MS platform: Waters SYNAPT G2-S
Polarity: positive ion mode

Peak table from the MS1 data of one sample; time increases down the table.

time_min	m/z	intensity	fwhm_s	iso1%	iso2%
16.78	615.1784	7.5e2	45	-	-
16.78	328.2077	4.4e2	49	-	-
16.78	401.2370	3.7e2	28	-	-
16.78	816.6413	3.4e2	25	-	-
16.86	237.0785	9.1e2	97	-	-
16.86	294.2056	8.7e2	221	-	-
16.86	181.1335	7.1e2	171	-	-
16.86	838.2253	6.8e2	94	-	-
16.86	139.1227	6.5e2	60	-	-
16.86	830.6723	5.9e2	33	-	-
16.86	325.2114	5.5e2	81	-	-
16.86	167.1180	4.1e2	82	-	-
16.86	132.1020	4.1e2	49	-	-
16.86	570.5951	4.1e2	45	-	-
16.92	125.0710	1.4e3	228	-	-
16.92	693.1829	8.7e2	32	47	-
16.92	512.4137	8.6e2	94	-	-
16.92	298.0458	6.6e2	122	-	-
16.92	841.6628	6.5e2	102	61	-
16.92	690.1907	6.5e2	65	-	-
16.92	212.1645	5.6e2	183	-	-
16.92	223.2169	5.1e2	45	-	-
16.92	154.1229	4.3e2	33	-	-
16.92	149.0963	4.2e2	78	-	-
16.92	209.0293	4.1e2	102	-	-
16.92	818.7218	3.6e2	94	-	-
17.00	283.1746	1.3e3	232	-	-
17.00	551.5035	1.1e3	45	-	-
17.00	222.0852	5.5e2	159	-	-
17.00	211.1805	4.9e2	211	-	-
17.00	838.2452	4.8e2	40	-	-
17.00	552.6312	4.7e2	40	-	-
17.00	521.1354	4.6e2	102	-	-
17.00	311.2691	4.1e2	49	-	-
17.00	607.3890	4.0e2	42	-	-
17.00	801.6820	3.1e2	32	-	-
17.00	324.2306	2.9e2	32	-	-
17.06	824.7563	1.0e3	42	-	-
17.06	290.0136	6.6e2	20	-	-
17.06	505.1036	6.5e2	264	-	-
17.06	520.1364	6.1e2	187	-	-
17.06	308.0252	5.7e2	122	-	-
17.06	600.4694	5.1e2	53	-	-
17.06	468.3883	4.9e2	159	-	-
17.06	696.4367	4.7e2	37	-	-
17.06	651.1405	4.6e2	65	-	-
17.06	441.3209	4.2e2	65	-	-
17.06	280.0973	4.1e2	57	-	-
17.14	750.5197	1.2e3	89	-	-
17.14	837.2232	1.2e3	17	-	-
17.14	489.0525	7.6e2	235	46	-
17.14	267.9961	7.4e2	154	-	-
17.14	838.7703	6.7e2	37	-	-
17.14	759.5640	6.2e2	28	-	-
17.14	354.2829	5.2e2	182	-	-
17.14	259.2810	4.4e2	49	-	-
17.20	327.0776	1.1e3	248	-	-
17.20	166.1591	7.9e2	151	-	-
17.20	195.1125	7.8e2	44	-	-
17.20	306.3058	7.0e2	45	-	-
17.20	252.1995	6.9e2	32	-	-
17.20	822.7352	6.9e2	49	-	-
17.20	341.3518	5.3e2	60	-	-
17.20	210.9909	4.6e2	65	-	-
17.20	680.4763	3.1e2	40	-	-
17.26	764.2137	1.1e3	167	-	-
17.26	752.2229	1.0e3	40	-	-
17.26	539.1610	9.0e2	114	-	-
17.26	834.7344	7.6e2	65	-	-
17.26	225.1968	6.9e2	60	-	-
17.26	149.0597	6.7e2	154	-	-
17.26	118.0654	6.0e2	316	-	-
17.26	764.5301	4.7e2	49	-	-
17.26	202.1801	3.5e2	28	-	-
17.34	206.1176	1.2e3	208	-	-
17.34	177.1124	9.6e2	236	-	-
17.34	224.1643	8.4e2	174	-	-
17.34	693.1767	7.8e2	69	-	-
17.34	193.1454	5.4e2	90	-	-
17.34	281.1861	5.0e2	81	-	-
17.34	793.7039	3.1e2	28	-	-
17.34	751.5368	3.0e2	28	-	-
17.40	210.1850	1.1e3	110	-	-
17.40	372.0644	7.9e2	171	-	-
17.40	705.1274	6.1e2	49	-	-
17.40	832.6876	5.8e2	49	-	-
17.40	838.7846	5.5e2	28	-	-
17.40	427.3885	5.2e2	129	-	-
17.40	225.1604	5.0e2	216	-	-
17.40	207.1858	4.9e2	89	-	-
17.40	147.0655	4.5e2	45	-	-
17.40	101.0600	4.0e2	127	-	-
17.40	740.4602	4.0e2	44	-	-
17.40	319.2815	3.3e2	28	-	-
17.48	847.7596	8.6e2	85	-	-
17.48	344.9917	6.2e2	138	-	-
17.48	672.5227	5.1e2	70	-	-
17.48	282.2066	4.4e2	102	-	-
17.54	810.7434	1.2e3	57	-	-
17.54	284.0250	9.1e2	171	-	-
17.54	835.7429	6.4e2	85	-	-
17.54	348.3204	6.4e2	37	-	-
17.54	235.1807	5.9e2	114	-	-
17.54	371.3248	5.4e2	60	-	-
17.54	170.1179	5.4e2	244	-	-
17.54	833.7232	4.9e2	37	-	-
17.54	236.2007	4.4e2	138	-	-
17.54	239.1754	4.2e2	62	-	-
17.54	279.2057	3.9e2	32	-	-
17.54	221.1172	3.6e2	28	-	-
17.54	769.7062	3.5e2	25	-	-
17.62	133.0861	1.4e3	296	-	-
17.62	380.2934	6.7e2	166	-	-
17.62	797.7439	5.5e2	82	-	-
17.62	248.0583	4.8e2	110	-	-
17.62	181.1581	4.6e2	130	-	-
17.62	615.1690	4.6e2	37	-	-
17.62	526.4295	4.4e2	40	-	-
17.62	327.0716	3.6e2	28	-	-
17.62	714.5756	3.0e2	20	-	-
17.67	556.4377	8.3e2	131	52	-
17.67	399.2497	8.0e2	106	-	-
17.67	199.1806	7.4e2	179	-	-
17.67	838.7569	5.5e2	106	-	-
17.67	224.0588	4.9e2	65	-	-
17.67	109.1014	3.3e2	32	-	-
17.73	824.7696	1.3e3	45	-	-
17.73	838.2358	8.2e2	150	-	-
17.73	127.0730	5.8e2	163	-	-
17.73	652.4084	5.6e2	57	-	-
17.73	227.1992	5.1e2	45	-	-
17.73	758.5718	5.1e2	82	-	-
17.73	845.6900	4.9e2	94	-	-
17.73	264.1959	4.7e2	44	-	-
17.73	815.6307	4.2e2	28	-	-
17.73	290.0146	4.0e2	142	-	-
17.73	807.7210	4.0e2	49	-	-
17.73	250.1917	4.0e2	69	-	-
17.73	815.6946	3.5e2	42	-	-
17.73	552.5045	3.5e2	20	-	-
17.73	814.6258	3.3e2	49	-	-
17.81	226.1440	1.0e3	122	-	-
17.81	195.1223	9.0e2	117	-	-
17.81	400.9839	8.2e2	114	-	-
17.81	227.1846	7.8e2	40	-	-
17.81	328.2074	7.2e2	127	-	-
17.81	431.0859	7.1e2	78	-	-
17.81	564.3569	5.0e2	139	-	-
17.81	362.3684	4.5e2	37	-	-
17.81	846.6970	4.5e2	37	-	-
17.81	644.4919	4.0e2	57	-	-
17.81	313.3220	3.7e2	85	-	-
17.81	424.3614	3.3e2	25	-	-
17.81	844.7264	3.2e2	52	-	-
17.87	823.7428	9.6e2	85	-	-
17.87	182.1901	8.7e2	106	-	-
17.87	779.1514	6.8e2	82	-	-
17.87	296.2947	5.9e2	74	-	-
17.87	788.6058	5.8e2	28	-	-
17.87	552.6378	5.7e2	90	-	-
17.87	794.7071	5.2e2	52	-	-
17.87	540.1597	4.7e2	82	-	-
17.95	834.7442	7.0e2	49	-	-
17.95	628.4996	4.8e2	53	-	-
17.95	457.2704	4.7e2	37	-	-
17.95	318.2785	3.3e2	69	-	-
17.95	369.4266	2.8e2	33	-	-
18.01	133.0636	1.2e3	236	-	-
18.01	810.7344	7.8e2	28	-	-
18.01	809.7433	5.8e2	53	-	-
18.01	808.7232	5.4e2	33	-	-
18.01	803.2286	5.3e2	20	-	-
18.01	523.5969	4.8e2	50	-	-
18.01	262.1825	4.7e2	42	-	-
18.01	277.1910	4.6e2	114	-	-
18.01	196.1699	3.6e2	20	-	-
18.01	239.1757	3.4e2	28	-	-
18.09	710.2027	1.3e3	154	-	-
18.09	690.1966	7.7e2	151	-	-
18.09	323.1969	7.6e2	94	-	-
18.09	163.0757	7.1e2	110	-	-
18.09	577.1244	5.6e2	244	-	-
18.09	311.2035	5.3e2	195	-	-
18.09	499.1515	5.2e2	151	-	-
18.09	752.6333	3.7e2	49	-	-
18.09	189.1128	2.9e2	40	-	-
18.09	155.1181	2.8e2	45	-	-
18.09	631.1099	2.5e2	36	-	-
18.15	251.0463	9.4e2	164	-	-
18.15	407.3356	6.2e2	207	-	-
18.15	158.1902	3.5e2	44	-	-
18.21	476.3038	7.4e2	131	-	-
18.21	228.1020	6.6e2	138	-	-
18.21	297.2168	6.4e2	72	-	-
18.21	751.5204	6.2e2	174	-	-
18.21	280.0958	6.0e2	154	-	-
18.21	520.3299	6.0e2	122	-	-
18.21	489.0580	5.4e2	40	-	-
18.21	831.6885	4.9e2	57	-	-
18.21	584.4701	4.6e2	44	-	-
